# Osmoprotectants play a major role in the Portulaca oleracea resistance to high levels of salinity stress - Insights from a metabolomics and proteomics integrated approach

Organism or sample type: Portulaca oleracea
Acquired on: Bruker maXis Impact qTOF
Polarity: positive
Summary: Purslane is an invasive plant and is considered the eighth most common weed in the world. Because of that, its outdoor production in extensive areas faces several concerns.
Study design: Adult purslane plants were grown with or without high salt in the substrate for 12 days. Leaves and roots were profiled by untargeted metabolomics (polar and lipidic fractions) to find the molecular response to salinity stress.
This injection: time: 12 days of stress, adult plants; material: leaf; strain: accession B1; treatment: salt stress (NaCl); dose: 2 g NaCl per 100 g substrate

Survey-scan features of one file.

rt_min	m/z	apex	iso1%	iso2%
10.55	681.828	8.6e2	-	-
10.56	758.217	8.4e2	-	-
10.56	354.282	7.6e2	-	-
10.57	787.595	8.9e2	-	-
10.57	727.575	7.6e2	-	-
10.58	925.755	9.7e2	-	-
10.59	430.911	1.0e3	-	-
10.59	353.265	9.6e2	-	-
10.59	836.270	8.0e2	-	-
10.59	855.616	7.7e2	103	-
10.60	816.923	8.9e2	-	-
10.61	789.611	1.2e3	-	-
10.61	315.154	9.5e2	-	-
10.61	955.181	8.9e2	-	-
10.61	360.321	7.4e2	-	-
10.61	495.830	1.3e3	-	-
10.62	805.585	1.2e3	-	-
10.63	926.157	9.0e2	-	-
10.63	784.656	8.6e2	-	-
10.64	521.770	7.6e2	-	-
10.64	839.097	7.2e2	-	-
10.65	816.586	1.1e3	-	-
10.65	933.340	7.5e2	-	-
10.66	661.811	9.7e2	-	-
10.66	739.869	7.5e2	-	-
10.66	758.549	1.1e3	-	-
10.66	486.304	8.2e2	-	-
10.66	739.200	7.8e2	-	-
10.68	451.486	9.2e2	-	-
10.68	681.489	7.8e2	-	-
10.68	433.331	7.7e2	-	-
10.68	526.428	7.5e2	-	-
10.69	817.258	1.1e3	-	-
10.69	371.227	8.8e2	-	-
10.69	297.244	8.0e2	-	-
10.70	424.894	1.1e3	-	-
10.71	436.276	1.2e3	-	-
10.71	1259.943	8.8e2	-	-
10.71	894.312	1.0e3	-	-
10.72	955.178	1.0e3	-	-
